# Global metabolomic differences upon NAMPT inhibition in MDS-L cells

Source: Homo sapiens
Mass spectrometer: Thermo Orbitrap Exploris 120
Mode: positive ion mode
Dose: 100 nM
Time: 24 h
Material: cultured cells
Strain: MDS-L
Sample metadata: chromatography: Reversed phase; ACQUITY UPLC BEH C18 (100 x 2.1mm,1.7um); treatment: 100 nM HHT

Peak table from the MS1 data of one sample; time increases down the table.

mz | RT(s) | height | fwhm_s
374.882 | 125 | 4.5e4 | 8
407.204 | 125 | 4.3e4 | 9
410.856 | 125 | 3.9e4 | 3
91.054 | 125 | 4.2e5 | 2
430.914 | 125 | 2.4e5 | 6
211.169 | 125 | 1.9e5 | 2
266.152 | 125 | 1.9e5 | 2
91.055 | 125 | 1.6e5 | 1
265.141 | 125 | 1.6e5 | 3
193.159 | 125 | 1.2e5 | 2
212.237 | 125 | 1.1e5 | 1
756.554 | 125 | 1.0e5 | 10
744.591 | 125 | 9.9e4 | 10
272.222 | 125 | 9.2e4 | 2
321.203 | 125 | 8.5e4 | 5
183.988 | 125 | 8.3e4 | 2
488.873 | 125 | 7.4e4 | 9
566.889 | 125 | 6.4e4 | 6
451.173 | 125 | 6.3e4 | 2
155.993 | 125 | 6.1e4 | 8
238.907 | 125 | 5.8e4 | 9
249.146 | 125 | 5.6e4 | 7
284.910 | 125 | 5.5e4 | 8
421.265 | 125 | 5.4e4 | 10
332.316 | 125 | 5.4e4 | 1
309.204 | 125 | 5.2e4 | 6
269.175 | 125 | 5.0e4 | 5
138.995 | 125 | 4.8e4 | 6
556.860 | 125 | 4.7e4 | 6
500.379 | 125 | 4.4e4 | 2
363.214 | 125 | 4.1e4 | 6
435.236 | 125 | 3.8e4 | 8
401.266 | 125 | 3.3e4 | 3
624.848 | 125 | 3.0e4 | 2
273.254 | 126 | 4.3e5 | 2
787.605 | 126 | 4.2e5 | 12
258.279 | 126 | 4.0e5 | 2
191.164 | 126 | 2.3e5 | 2
758.570 | 126 | 2.1e5 | 11
724.528 | 126 | 1.8e5 | 11
327.215 | 126 | 1.7e5 | 3
806.570 | 126 | 1.7e5 | 8
768.555 | 126 | 1.7e5 | 11
372.882 | 126 | 1.5e5 | 6
750.544 | 126 | 1.3e5 | 12
263.162 | 126 | 1.1e5 | 2
440.869 | 126 | 1.1e5 | 7
732.555 | 126 | 1.1e5 | 12
155.107 | 126 | 9.4e4 | 4
832.585 | 126 | 9.4e4 | 11
175.148 | 126 | 9.2e4 | 2
371.358 | 126 | 8.9e4 | 10
754.538 | 126 | 8.7e4 | 3
767.542 | 126 | 8.1e4 | 10
785.590 | 126 | 7.1e4 | 12
355.278 | 126 | 7.0e4 | 5
763.595 | 126 | 6.5e4 | 3
164.930 | 126 | 6.2e4 | 11
536.166 | 126 | 6.0e4 | 11
722.513 | 126 | 5.9e4 | 12
115.112 | 126 | 5.6e4 | 2
726.505 | 126 | 5.5e4 | 6
876.570 | 126 | 5.3e4 | 5
495.199 | 126 | 4.8e4 | 2
381.243 | 126 | 4.8e4 | 9
851.558 | 126 | 4.7e4 | 7
497.236 | 126 | 4.6e4 | 3
742.575 | 126 | 4.4e4 | 5
792.554 | 126 | 4.2e4 | 2
361.198 | 126 | 4.1e4 | 2
229.180 | 126 | 3.9e4 | 1
185.115 | 126 | 3.4e4 | 2
397.183 | 126 | 3.4e4 | 1
342.869 | 126 | 3.4e4 | 5
498.828 | 126 | 3.2e4 | 2
448.291 | 126 | 3.0e5 | 16
139.112 | 126 | 1.5e5 | 2
294.865 | 126 | 1.4e5 | 5
749.531 | 126 | 6.4e4 | 12
87.004 | 126 | 4.9e4 | 4
162.907 | 126 | 4.0e4 | 2
746.511 | 126 | 3.9e4 | 5
168.919 | 126 | 3.3e4 | 5
196.017 | 126 | 3.3e4 | 3
253.216 | 126 | 2.9e4 | 3
409.220 | 126 | 2.2e5 | 3
416.353 | 126 | 2.0e5 | 2
255.159 | 126 | 1.5e5 | 2
408.258 | 126 | 1.2e5 | 8
398.327 | 126 | 1.2e5 | 2
80.948 | 126 | 9.2e4 | 4
223.064 | 126 | 6.7e4 | 1
362.853 | 126 | 5.9e4 | 9
277.201 | 126 | 5.6e4 | 4
354.895 | 126 | 5.2e4 | 4
790.538 | 126 | 4.0e4 | 8
173.078 | 126 | 4.0e4 | 5
738.543 | 126 | 3.5e4 | 6
179.064 | 126 | 3.2e4 | 6
783.571 | 126 | 2.9e5 | 8
101.071 | 126 | 1.6e5 | 2
110.071 | 126 | 1.6e5 | 2
780.554 | 126 | 1.3e5 | 11
810.602 | 126 | 1.3e5 | 12
784.587 | 126 | 1.3e5 | 12
502.303 | 126 | 1.2e5 | 2
766.539 | 126 | 9.9e4 | 11
740.523 | 126 | 8.7e4 | 11
766.574 | 126 | 7.7e4 | 8
524.371 | 126 | 5.9e4 | 4
299.306 | 126 | 5.9e4 | 1
115.050 | 126 | 5.4e4 | 2
774.544 | 126 | 5.3e4 | 7
696.497 | 126 | 4.5e4 | 8
795.574 | 126 | 4.4e4 | 8
259.094 | 126 | 4.3e4 | 1
346.259 | 126 | 3.8e4 | 8
101.096 | 126 | 3.8e4 | 5
108.023 | 126 | 3.8e4 | 5
393.225 | 126 | 3.7e4 | 6
183.138 | 126 | 3.2e4 | 2
804.553 | 126 | 2.9e4 | 3
116.107 | 126 | 2.8e4 | 3
177.164 | 127 | 1.9e5 | 2
227.125 | 127 | 1.5e5 | 1
179.093 | 127 | 1.5e5 | 2
195.174 | 127 | 1.1e5 | 2
151.075 | 127 | 5.6e4 | 2
794.570 | 127 | 4.6e4 | 9
836.617 | 127 | 4.5e4 | 9
242.925 | 127 | 3.8e4 | 5
230.140 | 127 | 3.6e4 | 9
834.599 | 127 | 3.6e4 | 4
710.513 | 127 | 3.5e4 | 3
295.227 | 127 | 2.9e5 | 2
362.926 | 127 | 2.6e5 | 7
313.238 | 127 | 1.9e5 | 2
153.127 | 127 | 1.1e5 | 2
420.885 | 127 | 9.4e4 | 8
376.306 | 127 | 8.5e4 | 2
850.555 | 127 | 6.8e4 | 8
807.573 | 127 | 6.6e4 | 12
346.223 | 127 | 4.7e4 | 2
333.167 | 127 | 4.0e4 | 3
443.199 | 127 | 3.7e4 | 1
277.179 | 127 | 3.2e4 | 2
790.574 | 127 | 2.7e4 | 2
216.923 | 127 | 3.8e5 | 9
158.964 | 127 | 3.5e5 | 5
808.584 | 127 | 2.3e5 | 9
294.939 | 127 | 1.6e5 | 6
301.075 | 127 | 1.5e5 | 2
218.920 | 127 | 1.3e5 | 8
171.138 | 127 | 1.1e5 | 5
375.212 | 127 | 1.1e5 | 2
498.902 | 127 | 1.1e5 | 6
297.133 | 127 | 1.0e5 | 4
185.154 | 127 | 1.0e5 | 2
330.316 | 127 | 1.0e5 | 2
337.235 | 127 | 6.7e4 | 10
449.294 | 127 | 6.6e4 | 15
430.840 | 127 | 5.4e4 | 9
305.172 | 127 | 5.2e4 | 5
769.593 | 127 | 4.7e4 | 11
752.522 | 127 | 4.6e4 | 9
328.248 | 127 | 4.5e4 | 2
283.191 | 127 | 4.5e4 | 3
294.240 | 127 | 4.4e4 | 1
175.112 | 127 | 4.4e4 | 1
167.143 | 127 | 3.9e4 | 3
237.149 | 127 | 3.8e4 | 3
802.536 | 127 | 3.2e4 | 2
213.185 | 127 | 2.9e4 | 2
374.290 | 127 | 2.8e4 | 3
256.300 | 127 | 4.4e5 | 2
192.138 | 127 | 1.7e5 | 1
352.898 | 127 | 1.2e5 | 7
272.258 | 127 | 8.6e4 | 2
595.014 | 127 | 6.7e4 | 1
213.601 | 127 | 5.3e4 | 2
181.122 | 127 | 5.0e4 | 3
165.091 | 127 | 4.0e4 | 2
197.154 | 127 | 3.8e4 | 2
261.131 | 127 | 3.1e4 | 3
388.342 | 127 | 2.8e4 | 1
323.183 | 128 | 7.1e4 | 3
616.093 | 128 | 5.6e4 | 1
349.199 | 128 | 3.6e4 | 2
323.147 | 128 | 3.6e4 | 1
441.209 | 128 | 3.6e4 | 2
75.100 | 128 | 3.5e4 | 2
286.238 | 128 | 3.4e4 | 3
330.337 | 128 | 2.8e5 | 2
493.241 | 128 | 1.0e5 | 3
381.225 | 128 | 4.3e4 | 4
708.512 | 128 | 3.8e4 | 2
319.188 | 128 | 3.6e4 | 1
154.967 | 128 | 2.8e4 | 2
113.071 | 128 | 3.5e5 | 1
446.311 | 128 | 2.1e5 | 2
